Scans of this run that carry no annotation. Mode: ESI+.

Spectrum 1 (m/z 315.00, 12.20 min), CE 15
<pre>
59.9793 | 70;
63.9125 | 64;
86.9970 | 40;
97.0656 | 47;
101.1223 | 40;
133.9030 | 40;
136.0945 | 40;
150.1704 | 49;
165.9397 | 40;
174.9337 | 60;
175.0238 | 38;
184.9629 | 72;
189.1215 | 55;
221.7731 | 64;
234.9756 | 51;
241.7907 | 40;
257.0048 | 100;
263.8911 | 40;
270.0844 | 38;
280.1262 | 43;
304.1875 | 40;
313.2129 | 62
</pre>

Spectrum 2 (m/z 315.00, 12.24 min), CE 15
<pre>
58.9548 | 53;
62.9968 | 100;
71.0106 | 79;
80.9969 | 57;
107.9689 | 57;
109.1016 | 100;
113.0878 | 67;
122.0901 | 57;
123.0136 | 63;
126.9075 | 57;
152.9400 | 87;
187.0632 | 97;
206.8801 | 67;
223.1060 | 61;
231.1146 | 56;
239.7662 | 59;
248.0572 | 63;
261.8677 | 100;
279.2527 | 60;
281.0573 | 60;
297.1198 | 87;
297.1814 | 60
</pre>

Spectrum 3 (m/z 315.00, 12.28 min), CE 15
<pre>
61.8971 | 46;
70.0649 | 100;
81.8724 | 49;
81.9832 | 51;
93.0743 | 59;
95.1029 | 62;
96.8566 | 49;
103.9264 | 48;
116.8702 | 81;
154.9673 | 49;
182.1831 | 49;
185.0189 | 51;
185.1301 | 49;
187.8161 | 49;
192.9730 | 51;
212.2025 | 89;
238.9375 | 65;
241.9435 | 49;
256.1217 | 49;
263.8853 | 89;
303.3373 | 49;
309.0326 | 51
</pre>

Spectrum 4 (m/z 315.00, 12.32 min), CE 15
<pre>
64.9676 | 34;
66.9038 | 32;
70.8802 | 31;
89.0466 | 33;
94.1144 | 42;
98.9647 | 31;
102.0258 | 34;
102.8916 | 31;
131.8362 | 36;
135.0383 | 43;
135.8501 | 51;
142.9137 | 32;
157.0196 | 44;
161.1547 | 33;
181.7979 | 33;
187.0946 | 55;
237.1268 | 51;
250.8816 | 40;
278.8287 | 35;
294.0122 | 38;
297.0804 | 100;
297.2564 | 45
</pre>

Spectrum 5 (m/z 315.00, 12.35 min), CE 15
<pre>
65.0835 | 50;
66.9092 | 86;
77.0588 | 52;
77.0733 | 89;
90.0172 | 50;
94.1188 | 51;
102.8837 | 47;
115.9805 | 53;
122.9580 | 67;
143.9718 | 47;
185.0796 | 72;
186.1120 | 47;
200.8573 | 47;
209.7850 | 53;
219.9343 | 50;
226.7925 | 53;
228.9601 | 48;
247.8155 | 56;
250.8350 | 47;
280.8606 | 61;
297.1225 | 67;
297.2232 | 100
</pre>

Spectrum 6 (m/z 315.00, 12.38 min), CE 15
<pre>
66.0539 | 51;
70.9298 | 42;
70.9921 | 64;
72.9749 | 69;
86.0383 | 49;
86.8701 | 43;
116.0963 | 62;
116.9594 | 42;
142.8249 | 64;
146.0190 | 42;
180.1465 | 44;
182.8707 | 42;
191.0831 | 47;
193.9222 | 47;
231.0970 | 51;
259.1687 | 47;
261.0702 | 42;
261.2173 | 44;
279.2135 | 58;
291.8927 | 100;
297.2494 | 80;
305.1600 | 51
</pre>

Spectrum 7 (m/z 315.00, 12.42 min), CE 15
<pre>
67.9044 | 59;
69.9735 | 51;
79.9713 | 55;
103.0841 | 51;
105.1341 | 86;
109.0150 | 81;
115.8658 | 54;
119.0918 | 57;
128.9169 | 60;
148.0886 | 100;
163.1609 | 62;
167.8234 | 51;
190.7752 | 51;
198.0546 | 78;
214.8612 | 54;
224.0654 | 54;
239.2046 | 81;
243.0671 | 56;
244.0864 | 97;
255.9165 | 57;
267.9287 | 57;
269.9821 | 54
</pre>

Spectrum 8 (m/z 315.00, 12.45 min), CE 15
<pre>
64.9272 | 50;
76.9891 | 56;
87.0259 | 67;
106.8846 | 66;
116.9873 | 94;
128.8604 | 49;
137.0163 | 49;
137.9057 | 53;
142.1280 | 94;
148.9595 | 67;
149.0128 | 50;
165.8175 | 50;
175.2242 | 53;
181.1235 | 81;
183.9258 | 50;
209.8798 | 53;
227.8661 | 100;
230.1890 | 75;
234.0921 | 61;
234.9259 | 50;
277.7104 | 53;
280.8474 | 53
</pre>

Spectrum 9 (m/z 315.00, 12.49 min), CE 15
<pre>
57.9205 | 77;
63.9200 | 44;
82.0661 | 67;
87.9494 | 46;
96.0904 | 86;
108.9362 | 77;
114.8715 | 69;
118.9107 | 46;
121.1038 | 49;
123.0656 | 44;
134.9445 | 47;
159.0528 | 44;
166.0374 | 74;
227.1849 | 100;
227.9768 | 60;
228.1890 | 67;
258.9719 | 49;
266.0858 | 47;
267.0326 | 67;
267.0773 | 44;
275.0471 | 70;
289.2746 | 47
</pre>

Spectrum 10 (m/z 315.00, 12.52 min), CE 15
<pre>
56.9850 | 61;
57.0131 | 40;
76.9086 | 100;
77.1049 | 40;
82.0172 | 43;
105.0232 | 38;
122.0702 | 57;
130.0191 | 38;
165.0816 | 40;
175.9366 | 40;
178.9562 | 49;
191.0840 | 38;
197.0539 | 47;
221.1015 | 40;
226.1574 | 47;
248.0564 | 43;
260.2496 | 40;
283.2892 | 51;
295.0060 | 62;
298.3464 | 45;
301.0883 | 62;
309.1978 | 53
</pre>

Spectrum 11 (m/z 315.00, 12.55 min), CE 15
<pre>
55.9362 | 49;
56.0533 | 49;
73.0106 | 68;
89.0741 | 51;
108.8494 | 68;
109.0936 | 61;
109.1492 | 46;
121.0773 | 49;
125.8938 | 71;
135.1154 | 100;
143.0105 | 51;
151.1472 | 46;
153.0767 | 55;
178.0990 | 51;
227.0832 | 54;
231.2895 | 50;
244.1342 | 56;
269.9994 | 73;
296.0612 | 76;
297.1572 | 56;
297.2161 | 49;
306.2868 | 51
</pre>

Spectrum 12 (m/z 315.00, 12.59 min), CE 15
<pre>
66.0685 | 59;
67.0341 | 91;
68.0601 | 58;
72.8803 | 64;
73.9164 | 63;
127.0187 | 58;
127.9726 | 93;
128.1265 | 88;
133.9966 | 76;
153.1132 | 61;
160.1823 | 64;
182.8150 | 58;
211.9399 | 94;
224.0923 | 88;
225.0786 | 100;
227.0535 | 64;
233.2247 | 85;
235.0881 | 70;
250.0092 | 63;
272.2075 | 61;
284.1124 | 91;
308.0796 | 61
</pre>

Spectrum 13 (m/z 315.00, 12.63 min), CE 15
<pre>
53.0625 | 55;
61.9299 | 65;
62.9199 | 100;
107.9789 | 38;
118.8640 | 55;
156.0463 | 49;
160.2075 | 53;
165.0084 | 51;
169.7960 | 38;
179.9828 | 57;
181.9791 | 44;
197.0254 | 57;
206.7707 | 42;
229.1910 | 44;
230.0383 | 36;
255.9335 | 42;
257.1461 | 40;
261.9340 | 36;
286.1078 | 59;
292.8289 | 61;
292.8672 | 59;
301.0439 | 45
</pre>

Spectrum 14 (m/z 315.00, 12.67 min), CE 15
<pre>
56.0310 | 47;
63.0495 | 68;
71.0314 | 76;
80.0787 | 71;
92.0449 | 68;
101.9408 | 76;
130.0339 | 49;
130.9650 | 53;
131.0852 | 68;
132.0177 | 47;
132.0893 | 47;
150.9826 | 97;
154.1529 | 47;
154.1711 | 50;
173.1070 | 50;
178.0782 | 76;
200.1499 | 71;
204.0822 | 100;
205.1447 | 47;
241.1699 | 47;
260.7184 | 51;
283.0427 | 63
</pre>

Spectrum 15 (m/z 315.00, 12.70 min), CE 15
<pre>
54.0618 | 55;
69.8998 | 81;
70.8907 | 80;
93.0722 | 67;
106.9400 | 50;
116.9600 | 53;
127.9756 | 53;
139.0549 | 58;
139.1503 | 50;
154.8297 | 56;
166.8711 | 81;
167.0872 | 72;
174.1725 | 50;
185.0972 | 50;
188.9352 | 78;
231.8235 | 83;
235.0848 | 100;
247.8981 | 53;
255.1293 | 61;
282.0653 | 58;
301.1567 | 69;
307.8752 | 53
</pre>

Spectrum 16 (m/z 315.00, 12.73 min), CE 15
<pre>
66.0594 | 56;
75.0744 | 56;
76.1071 | 87;
85.0401 | 85;
93.0397 | 53;
94.8835 | 62;
115.0611 | 87;
133.1078 | 62;
163.1044 | 97;
178.0823 | 82;
178.9277 | 91;
209.8100 | 53;
221.2410 | 54;
234.0304 | 53;
237.9922 | 53;
240.3006 | 71;
242.7749 | 97;
257.1147 | 56;
258.2125 | 100;
300.0212 | 94;
301.2116 | 68;
310.8909 | 88
</pre>

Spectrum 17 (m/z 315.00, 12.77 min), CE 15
<pre>
63.9039 | 38;
66.0280 | 63;
66.8984 | 38;
68.0899 | 62;
114.1452 | 47;
115.9490 | 64;
119.0871 | 100;
122.8635 | 39;
136.9295 | 62;
142.0053 | 51;
146.8088 | 49;
152.0999 | 40;
161.1746 | 47;
163.1211 | 45;
171.1286 | 64;
172.1297 | 62;
179.1436 | 55;
188.8326 | 40;
206.7946 | 45;
222.1451 | 40;
271.2505 | 49;
305.7145 | 40
</pre>

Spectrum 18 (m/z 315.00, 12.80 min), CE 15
<pre>
52.9984 | 49;
57.0681 | 44;
66.0104 | 79;
68.0420 | 45;
68.8883 | 45;
75.8819 | 77;
83.1149 | 46;
96.0805 | 51;
102.9083 | 46;
111.0147 | 46;
177.8735 | 46;
180.9923 | 79;
191.9649 | 67;
203.9977 | 54;
221.7860 | 59;
224.8554 | 46;
253.2844 | 46;
267.0883 | 46;
272.8552 | 54;
288.2736 | 100;
305.7284 | 54;
311.8191 | 46
</pre>

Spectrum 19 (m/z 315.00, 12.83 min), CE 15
<pre>
53.0830 | 49;
57.0329 | 54;
67.0556 | 91;
67.0629 | 74;
69.0086 | 100;
69.9524 | 51;
110.9623 | 57;
136.0872 | 97;
140.1621 | 85;
143.9833 | 51;
156.8580 | 80;
159.8118 | 66;
169.8074 | 80;
170.1923 | 54;
183.1163 | 77;
217.1352 | 83;
228.0708 | 51;
249.8878 | 54;
262.1524 | 51;
278.8749 | 51;
285.0191 | 51;
311.7391 | 54
</pre>

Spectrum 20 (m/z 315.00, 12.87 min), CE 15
<pre>
64.9838 | 66;
75.0579 | 54;
75.9479 | 72;
77.9811 | 60;
82.0385 | 92;
86.0565 | 86;
89.1039 | 100;
106.0043 | 83;
109.8475 | 86;
115.1570 | 57;
119.0937 | 59;
130.8549 | 83;
133.0951 | 96;
158.0343 | 80;
173.0811 | 74;
188.2085 | 86;
219.2236 | 60;
243.7858 | 57;
247.1243 | 77;
261.7563 | 83;
272.8029 | 80;
276.8201 | 92
</pre>

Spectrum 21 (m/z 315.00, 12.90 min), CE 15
<pre>
50.0531 | 61;
52.0370 | 97;
70.9460 | 58;
86.8989 | 58;
91.8846 | 61;
97.0155 | 60;
100.0123 | 96;
104.0873 | 61;
123.9222 | 61;
126.9583 | 100;
137.0851 | 61;
142.0736 | 84;
159.1050 | 61;
174.0663 | 61;
184.1351 | 93;
198.0474 | 100;
200.0610 | 74;
201.1246 | 74;
227.1278 | 64;
251.1741 | 68;
255.2075 | 61;
263.8864 | 87
</pre>

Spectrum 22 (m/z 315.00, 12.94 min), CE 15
<pre>
56.9335 | 58;
67.9456 | 85;
69.8957 | 55;
77.9563 | 100;
88.0517 | 61;
90.9179 | 55;
103.9489 | 58;
105.0702 | 73;
105.1110 | 97;
108.1007 | 85;
113.0411 | 56;
114.1474 | 61;
118.8590 | 55;
126.9108 | 58;
141.1165 | 58;
165.8677 | 64;
175.1084 | 85;
178.8357 | 64;
195.1139 | 88;
213.0928 | 58;
285.2454 | 58;
286.3244 | 70
</pre>

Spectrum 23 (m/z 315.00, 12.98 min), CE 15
<pre>
61.9442 | 62;
68.9016 | 86;
71.0262 | 69;
75.9590 | 66;
79.0850 | 83;
87.0885 | 63;
97.8816 | 66;
124.0848 | 86;
127.1121 | 83;
133.0660 | 100;
141.0691 | 100;
169.8865 | 89;
182.7939 | 83;
190.9987 | 86;
199.8737 | 66;
216.0579 | 89;
221.1465 | 74;
255.7708 | 66;
264.0554 | 83;
280.1004 | 71;
283.9645 | 80;
300.7585 | 62
</pre>

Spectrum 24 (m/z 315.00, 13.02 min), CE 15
<pre>
61.8864 | 100;
63.9691 | 65;
70.1023 | 58;
71.9140 | 90;
74.8910 | 61;
97.9413 | 58;
100.8589 | 58;
109.0750 | 60;
113.8790 | 90;
117.0823 | 62;
125.9304 | 58;
128.0528 | 90;
144.9852 | 68;
166.0983 | 87;
178.0126 | 61;
185.2368 | 58;
213.0073 | 65;
219.1485 | 74;
219.9878 | 61;
225.2578 | 100;
246.0635 | 81;
277.2254 | 68
</pre>

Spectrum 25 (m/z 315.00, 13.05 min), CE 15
<pre>
68.0005 | 67;
94.0468 | 44;
95.0853 | 47;
99.8718 | 65;
104.0017 | 70;
113.0694 | 53;
118.9319 | 70;
133.9432 | 51;
135.1165 | 47;
138.8609 | 100;
171.1806 | 48;
181.1047 | 56;
198.0988 | 65;
201.7654 | 49;
203.0177 | 60;
231.0491 | 70;
242.2251 | 53;
274.8365 | 67;
277.7353 | 65;
281.0725 | 51;
286.1720 | 54;
299.9182 | 70
</pre>

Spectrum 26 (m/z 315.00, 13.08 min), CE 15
<pre>
56.9643 | 40;
60.9200 | 40;
61.0583 | 67;
65.0734 | 44;
69.0734 | 47;
70.0719 | 64;
77.9206 | 49;
96.0408 | 40;
111.9893 | 40;
148.1166 | 51;
158.1140 | 53;
163.0974 | 42;
174.1010 | 64;
193.9419 | 64;
203.2365 | 42;
209.7592 | 42;
211.0774 | 64;
239.8462 | 42;
255.0303 | 51;
280.0329 | 44;
288.3611 | 42;
288.9050 | 100
</pre>

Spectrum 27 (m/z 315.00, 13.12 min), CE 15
<pre>
85.0658 | 77;
114.9587 | 80;
116.1011 | 83;
139.0307 | 52;
139.8668 | 48;
141.1112 | 48;
148.8675 | 48;
159.9962 | 66;
173.0637 | 75;
174.1697 | 75;
191.1037 | 73;
198.0696 | 65;
211.1169 | 75;
211.8757 | 58;
215.1458 | 55;
218.2004 | 70;
229.2504 | 65;
230.1301 | 83;
242.7799 | 67;
246.0769 | 100;
258.7887 | 75;
299.1511 | 52
</pre>

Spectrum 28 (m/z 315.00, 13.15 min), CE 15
<pre>
64.8831 | 61;
82.8962 | 61;
88.9640 | 65;
97.0768 | 100;
108.8883 | 74;
128.1317 | 61;
129.8606 | 58;
132.0687 | 94;
136.8583 | 58;
176.0265 | 61;
178.1936 | 64;
181.0151 | 58;
186.8943 | 68;
200.0095 | 61;
214.8915 | 61;
216.1222 | 65;
235.8993 | 65;
242.1462 | 62;
252.8306 | 74;
260.2704 | 76;
269.2094 | 87;
279.3330 | 61
</pre>

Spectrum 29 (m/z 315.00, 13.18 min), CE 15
<pre>
76.9386 | 59;
88.8945 | 51;
91.0255 | 51;
94.9750 | 76;
95.0854 | 62;
103.1052 | 76;
153.0431 | 81;
168.9191 | 81;
173.0608 | 51;
173.1291 | 59;
173.8744 | 54;
174.1801 | 86;
177.0309 | 97;
187.8463 | 78;
193.1819 | 59;
198.8824 | 84;
200.1544 | 68;
224.0832 | 100;
247.2053 | 59;
267.9926 | 81;
288.1316 | 76;
288.1613 | 62
</pre>

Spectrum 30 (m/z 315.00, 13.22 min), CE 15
<pre>
61.8898 | 94;
69.9447 | 65;
71.0469 | 94;
105.1213 | 61;
110.9519 | 71;
122.9429 | 61;
128.0513 | 93;
147.1161 | 60;
149.9506 | 62;
157.9697 | 71;
159.8495 | 61;
166.0734 | 94;
185.8670 | 74;
196.0033 | 74;
207.0467 | 71;
209.2631 | 61;
234.0597 | 61;
236.9915 | 100;
247.8941 | 61;
282.2346 | 68;
284.1885 | 100;
310.2671 | 77
</pre>

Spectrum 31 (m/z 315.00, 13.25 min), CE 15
<pre>
73.0675 | 50;
75.0855 | 50;
99.0021 | 42;
110.9432 | 38;
113.8632 | 50;
123.9756 | 47;
139.0951 | 100;
141.9401 | 45;
170.1445 | 48;
177.0836 | 65;
194.1430 | 52;
194.9050 | 40;
225.8821 | 48;
229.0841 | 38;
233.0789 | 47;
242.9707 | 40;
249.0468 | 63;
270.2648 | 52;
272.1912 | 48;
284.1463 | 40;
292.1310 | 42;
311.7180 | 38
</pre>

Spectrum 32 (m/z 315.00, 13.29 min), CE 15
<pre>
55.9237 | 70;
61.9351 | 44;
75.9964 | 43;
78.8978 | 43;
84.8715 | 45;
87.9656 | 43;
87.9942 | 43;
97.9893 | 43;
103.8734 | 73;
137.0823 | 53;
140.9123 | 48;
146.0675 | 93;
165.0990 | 57;
177.1658 | 45;
197.0038 | 70;
197.0311 | 72;
226.0289 | 50;
239.8594 | 66;
256.0729 | 100;
283.0576 | 48;
288.7582 | 70;
290.2387 | 49
</pre>

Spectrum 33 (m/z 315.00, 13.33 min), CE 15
<pre>
67.0540 | 73;
82.9682 | 88;
85.8961 | 88;
100.1382 | 64;
107.9081 | 79;
128.8710 | 61;
129.8948 | 91;
149.1167 | 91;
164.8736 | 70;
183.0434 | 61;
187.9927 | 76;
193.1463 | 91;
204.1225 | 82;
205.0384 | 61;
208.9980 | 76;
232.8230 | 79;
243.1012 | 67;
251.2653 | 100;
252.0741 | 91;
261.2241 | 67;
286.9216 | 91;
311.8271 | 73
</pre>

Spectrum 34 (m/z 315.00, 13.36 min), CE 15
<pre>
53.9719 | 74;
60.0461 | 80;
71.0617 | 54;
71.9965 | 69;
74.0631 | 54;
92.9140 | 54;
123.0885 | 100;
131.1004 | 54;
133.1035 | 63;
136.9159 | 79;
151.0956 | 74;
171.0718 | 62;
174.0965 | 57;
183.1246 | 89;
185.0468 | 86;
189.9837 | 60;
194.8869 | 57;
227.0109 | 80;
241.7415 | 69;
270.0969 | 63;
274.1493 | 74;
304.6834 | 89
</pre>

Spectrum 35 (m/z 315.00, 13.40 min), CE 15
<pre>
59.9311 | 59;
62.0068 | 56;
70.9880 | 82;
80.0797 | 65;
86.9032 | 56;
91.0776 | 93;
121.1012 | 56;
126.9197 | 56;
131.8621 | 88;
149.0795 | 94;
164.1257 | 62;
184.7865 | 76;
201.1204 | 62;
206.8512 | 82;
209.9935 | 59;
214.1090 | 100;
236.1027 | 94;
261.2008 | 85;
270.9316 | 91;
273.0953 | 76;
279.2100 | 85;
282.1748 | 72
</pre>

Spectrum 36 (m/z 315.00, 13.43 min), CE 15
<pre>
60.8892 | 73;
61.0720 | 45;
61.9128 | 47;
81.0699 | 50;
85.9036 | 70;
89.0363 | 73;
97.0782 | 100;
126.9920 | 70;
146.0980 | 73;
158.9206 | 47;
173.1180 | 48;
187.9180 | 49;
199.1268 | 78;
217.8375 | 53;
229.8686 | 50;
254.1234 | 63;
259.1721 | 70;
264.0894 | 53;
271.0029 | 50;
285.0890 | 75;
293.0970 | 68;
311.3525 | 55
</pre>

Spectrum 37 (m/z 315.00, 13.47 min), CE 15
<pre>
54.9948 | 60;
68.0005 | 70;
84.1184 | 63;
85.9925 | 63;
95.0869 | 60;
104.0868 | 67;
110.0734 | 60;
117.1039 | 67;
120.0032 | 97;
120.1267 | 62;
122.0845 | 94;
139.1116 | 60;
164.8920 | 60;
165.0425 | 60;
174.9091 | 70;
180.9045 | 63;
187.1157 | 100;
201.9656 | 80;
216.1515 | 80;
219.1363 | 80;
255.1872 | 60;
298.1749 | 67
</pre>

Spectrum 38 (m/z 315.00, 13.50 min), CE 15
<pre>
69.9308 | 65;
71.9805 | 46;
81.0711 | 41;
86.8966 | 41;
92.0378 | 46;
93.0153 | 57;
99.8915 | 72;
104.0745 | 63;
105.0708 | 100;
119.0847 | 44;
120.9836 | 50;
123.0995 | 48;
129.8272 | 63;
171.0771 | 43;
185.0065 | 57;
188.0706 | 43;
189.9968 | 63;
202.2005 | 43;
224.7627 | 43;
252.0928 | 43;
261.1602 | 61;
297.0605 | 67
</pre>

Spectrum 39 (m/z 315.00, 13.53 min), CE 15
<pre>
64.0336 | 49;
72.0431 | 54;
73.9460 | 72;
92.0200 | 49;
93.0701 | 51;
111.9405 | 85;
118.0874 | 64;
118.9234 | 49;
121.0757 | 100;
129.0465 | 51;
134.0736 | 54;
134.9949 | 51;
136.1743 | 70;
193.1579 | 79;
194.9967 | 59;
196.9058 | 74;
208.7597 | 51;
219.8758 | 49;
224.9183 | 74;
251.7163 | 56;
251.7398 | 77;
252.0896 | 74
</pre>

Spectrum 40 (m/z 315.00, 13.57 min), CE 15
<pre>
55.8898 | 49;
65.9411 | 72;
67.0852 | 66;
67.8996 | 49;
76.8886 | 49;
76.9682 | 49;
77.9859 | 50;
84.0306 | 49;
96.1040 | 76;
130.8242 | 56;
133.9597 | 77;
139.1038 | 67;
212.1051 | 62;
215.1179 | 59;
216.2664 | 54;
216.7735 | 77;
239.7626 | 77;
245.9435 | 51;
258.0268 | 74;
270.8372 | 51;
272.1679 | 100;
276.1104 | 90
</pre>

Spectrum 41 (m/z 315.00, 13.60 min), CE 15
<pre>
50.9769 | 71;
72.0842 | 46;
73.0145 | 41;
74.9534 | 44;
78.9368 | 44;
88.0435 | 73;
105.0707 | 71;
108.8461 | 41;
109.0751 | 43;
124.1335 | 43;
139.1139 | 100;
149.0477 | 46;
156.1904 | 41;
163.2039 | 44;
181.2201 | 71;
191.1053 | 85;
193.1031 | 53;
219.1333 | 78;
254.9498 | 44;
281.3131 | 46;
283.7895 | 73;
294.1168 | 44
</pre>

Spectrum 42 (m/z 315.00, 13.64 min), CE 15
<pre>
70.0020 | 57;
70.0121 | 69;
75.9700 | 37;
93.0897 | 37;
97.0652 | 37;
110.9593 | 59;
133.0650 | 41;
140.1433 | 37;
145.1041 | 78;
147.8119 | 37;
151.1844 | 43;
159.0932 | 47;
175.7979 | 39;
178.1087 | 37;
178.1348 | 100;
180.0403 | 37;
183.8382 | 39;
212.7486 | 37;
221.8040 | 39;
225.0723 | 41;
231.9690 | 49;
266.1961 | 49
</pre>

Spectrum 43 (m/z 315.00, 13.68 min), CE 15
<pre>
57.9340 | 78;
82.1175 | 81;
107.0617 | 70;
131.0947 | 51;
137.9888 | 76;
145.1031 | 51;
154.0977 | 57;
165.0342 | 51;
167.8786 | 86;
172.0124 | 49;
187.7711 | 59;
211.0747 | 62;
217.1976 | 54;
225.8715 | 54;
227.9764 | 54;
233.1654 | 49;
235.1686 | 100;
251.7430 | 51;
255.8721 | 65;
262.0159 | 49;
265.9663 | 78;
273.1877 | 62
</pre>

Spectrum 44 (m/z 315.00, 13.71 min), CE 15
<pre>
58.9415 | 45;
78.9067 | 64;
82.9584 | 43;
101.9971 | 45;
105.0684 | 55;
118.8363 | 62;
123.0670 | 83;
127.8971 | 43;
129.9100 | 45;
136.0521 | 62;
137.8800 | 45;
139.0654 | 67;
142.8312 | 45;
159.8015 | 76;
163.1008 | 79;
176.1024 | 55;
182.1360 | 50;
203.1170 | 100;
205.8622 | 48;
217.1951 | 45;
285.6852 | 55;
288.8714 | 67
</pre>

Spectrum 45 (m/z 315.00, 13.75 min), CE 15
<pre>
66.9032 | 60;
81.0011 | 72;
84.1188 | 63;
86.8785 | 63;
87.0638 | 70;
112.0969 | 90;
118.1133 | 77;
121.8810 | 60;
134.9208 | 63;
135.0890 | 97;
138.0948 | 77;
162.1912 | 60;
184.9638 | 67;
186.2171 | 83;
201.9704 | 63;
221.2244 | 63;
232.8524 | 77;
243.7487 | 63;
259.2568 | 66;
264.7944 | 100;
283.0715 | 93;
308.0090 | 83
</pre>

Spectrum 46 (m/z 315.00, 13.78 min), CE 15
<pre>
63.9552 | 54;
72.0747 | 65;
72.9522 | 84;
77.1125 | 53;
83.0992 | 55;
85.0243 | 54;
99.8733 | 54;
123.0791 | 54;
126.0991 | 59;
130.0520 | 100;
142.9347 | 59;
183.0011 | 51;
198.8025 | 51;
234.7935 | 51;
236.0940 | 57;
236.9116 | 54;
237.9523 | 51;
245.0007 | 73;
260.2716 | 84;
276.1877 | 61;
280.2588 | 59;
298.0061 | 81
</pre>

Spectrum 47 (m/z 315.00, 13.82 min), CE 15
<pre>
91.0119 | 50;
96.9410 | 56;
99.8522 | 50;
103.0560 | 89;
117.0721 | 100;
125.9436 | 50;
130.8618 | 47;
136.1080 | 53;
137.0954 | 84;
143.8401 | 74;
156.9799 | 50;
234.9610 | 76;
245.1735 | 79;
247.0029 | 47;
247.0270 | 47;
273.1600 | 76;
286.8945 | 50;
288.1951 | 50;
297.1155 | 74;
305.1664 | 61;
305.2435 | 47;
306.1500 | 63
</pre>

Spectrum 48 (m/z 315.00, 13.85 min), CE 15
<pre>
67.0481 | 61;
68.0241 | 59;
70.0652 | 57;
75.9072 | 59;
83.0493 | 100;
87.0254 | 39;
91.9724 | 57;
101.0545 | 65;
109.0862 | 37;
144.0075 | 45;
157.1623 | 39;
172.0264 | 50;
173.2064 | 59;
177.1153 | 51;
181.0462 | 47;
199.8617 | 61;
219.2658 | 61;
226.8903 | 96;
230.0621 | 37;
267.0316 | 37;
275.2294 | 37;
288.1567 | 61
</pre>

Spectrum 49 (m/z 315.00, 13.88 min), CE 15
<pre>
61.9629 | 62;
67.0453 | 62;
70.9485 | 100;
103.0676 | 62;
106.9296 | 59;
112.9358 | 65;
123.9608 | 58;
125.1094 | 75;
125.8292 | 59;
142.0881 | 98;
151.8243 | 98;
152.1156 | 65;
181.1458 | 62;
181.2283 | 62;
185.1320 | 59;
219.1300 | 78;
252.2415 | 65;
254.2497 | 98;
256.1518 | 65;
269.0773 | 88;
294.9115 | 62;
305.0067 | 59
</pre>

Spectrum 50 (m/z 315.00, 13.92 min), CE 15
<pre>
56.9616 | 94;
82.8860 | 76;
99.1052 | 83;
99.1341 | 60;
113.0807 | 60;
129.8827 | 86;
140.1193 | 54;
144.1139 | 86;
156.0475 | 73;
163.0189 | 80;
163.1501 | 54;
183.8671 | 86;
196.9865 | 54;
221.0943 | 94;
236.9160 | 57;
240.2417 | 100;
254.2543 | 69;
260.2113 | 54;
265.0203 | 54;
270.9317 | 54;
299.7239 | 54;
300.2053 | 60
</pre>

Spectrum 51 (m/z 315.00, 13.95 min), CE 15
<pre>
56.0010 | 59;
61.9270 | 50;
70.9862 | 51;
91.9056 | 51;
95.9179 | 74;
101.9330 | 46;
122.9868 | 64;
125.8438 | 51;
133.0024 | 46;
134.8910 | 62;
143.1412 | 67;
153.0642 | 49;
196.2426 | 67;
205.2129 | 54;
208.8616 | 51;
221.0109 | 100;
249.9007 | 49;
255.1344 | 49;
272.7123 | 56;
272.7207 | 57;
285.1712 | 62;
313.3876 | 100
</pre>

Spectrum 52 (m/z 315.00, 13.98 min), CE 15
<pre>
66.0302 | 89;
66.9114 | 54;
67.0076 | 54;
67.0548 | 77;
73.0508 | 54;
80.0844 | 83;
102.0766 | 54;
104.9415 | 83;
121.9389 | 91;
127.1639 | 60;
132.1288 | 54;
134.1159 | 64;
144.9563 | 94;
153.0665 | 80;
170.0028 | 86;
179.2005 | 58;
185.7925 | 86;
190.9779 | 57;
206.7665 | 54;
215.2087 | 83;
274.2472 | 89;
297.2005 | 100
</pre>

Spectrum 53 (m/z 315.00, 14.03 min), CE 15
<pre>
50.9829 | 52;
51.9160 | 55;
66.9119 | 92;
68.0835 | 58;
78.0370 | 52;
82.0842 | 52;
84.9381 | 74;
88.1156 | 68;
92.8637 | 68;
96.0543 | 61;
96.0618 | 58;
105.8895 | 65;
129.0655 | 55;
131.0604 | 77;
131.9476 | 55;
137.0720 | 71;
146.1102 | 100;
154.1924 | 87;
179.0069 | 90;
188.8443 | 54;
191.8391 | 61;
213.2688 | 58
</pre>

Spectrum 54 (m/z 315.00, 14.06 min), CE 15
<pre>
57.0197 | 51;
70.9000 | 53;
75.9825 | 52;
83.0653 | 53;
83.1103 | 56;
89.9178 | 52;
90.9497 | 88;
104.0549 | 88;
107.1233 | 53;
110.0710 | 76;
118.1031 | 59;
134.0807 | 100;
150.1030 | 56;
157.9158 | 53;
176.1513 | 74;
184.1306 | 62;
188.2432 | 53;
190.0894 | 53;
190.9290 | 53;
198.0671 | 62;
209.1334 | 62;
231.1081 | 68
</pre>

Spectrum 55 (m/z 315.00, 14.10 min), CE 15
<pre>
52.9303 | 66;
60.9441 | 53;
69.0410 | 64;
72.9810 | 50;
81.9990 | 49;
86.8806 | 53;
107.8780 | 53;
114.0519 | 47;
116.9905 | 50;
124.1052 | 67;
125.8923 | 81;
128.0108 | 49;
129.9649 | 56;
136.0942 | 100;
138.8284 | 50;
147.0689 | 56;
156.0861 | 50;
171.1334 | 47;
174.0258 | 50;
181.0634 | 58;
222.0207 | 86;
292.8145 | 50
</pre>

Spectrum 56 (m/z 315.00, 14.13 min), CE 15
<pre>
58.9886 | 83;
61.9061 | 54;
65.8959 | 96;
87.0569 | 89;
103.9330 | 54;
105.0686 | 69;
109.0711 | 54;
117.8812 | 60;
119.0318 | 86;
134.8350 | 89;
135.8293 | 57;
146.0287 | 63;
147.0532 | 71;
150.0767 | 83;
153.0324 | 86;
154.0345 | 63;
181.0550 | 60;
184.2090 | 83;
229.8213 | 62;
235.8161 | 60;
286.2913 | 60;
298.2754 | 100
</pre>

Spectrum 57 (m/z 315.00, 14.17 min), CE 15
<pre>
50.9595 | 63;
93.0427 | 67;
96.0978 | 100;
96.8826 | 83;
97.9801 | 57;
99.9932 | 57;
103.0838 | 59;
111.0736 | 93;
121.0650 | 63;
156.1329 | 57;
161.8847 | 57;
163.1775 | 57;
165.8095 | 67;
165.8306 | 100;
217.1579 | 93;
230.8143 | 60;
237.0820 | 73;
238.9202 | 63;
258.1706 | 73;
273.9179 | 60;
284.0305 | 60;
287.3514 | 60
</pre>

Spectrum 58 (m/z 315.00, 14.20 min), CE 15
<pre>
62.8985 | 42;
64.9361 | 41;
70.0707 | 35;
72.9011 | 35;
90.0714 | 52;
95.0590 | 100;
120.8661 | 56;
128.0815 | 39;
129.0886 | 54;
137.9435 | 39;
173.0785 | 37;
175.9251 | 33;
187.8521 | 33;
197.9563 | 33;
216.0280 | 46;
224.7473 | 35;
247.0124 | 41;
252.8677 | 33;
266.9065 | 33;
283.9188 | 41;
292.0306 | 56;
303.8021 | 37
</pre>

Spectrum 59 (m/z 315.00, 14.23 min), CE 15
<pre>
61.0339 | 45;
68.1020 | 45;
74.0629 | 67;
82.0585 | 41;
84.9056 | 100;
93.0287 | 41;
96.8803 | 41;
97.0665 | 41;
107.8485 | 65;
136.0495 | 44;
151.9512 | 51;
163.1014 | 71;
179.8075 | 65;
186.0915 | 49;
187.8192 | 48;
199.0988 | 76;
210.0308 | 44;
211.0996 | 51;
225.2176 | 69;
238.8937 | 58;
266.1955 | 49;
280.1342 | 69
</pre>

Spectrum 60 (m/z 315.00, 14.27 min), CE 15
<pre>
52.0107 | 46;
81.0701 | 47;
89.0378 | 81;
106.8849 | 44;
132.8482 | 47;
137.1060 | 84;
137.1374 | 74;
151.0205 | 44;
155.1767 | 49;
165.0708 | 44;
173.1736 | 47;
178.9820 | 44;
179.0108 | 79;
180.9585 | 47;
183.8148 | 47;
184.1554 | 51;
217.1504 | 52;
252.0632 | 44;
277.7837 | 47;
278.9872 | 100;
297.2138 | 91;
303.9806 | 57
</pre>

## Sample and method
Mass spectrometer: Waters SYNAPT G2-S
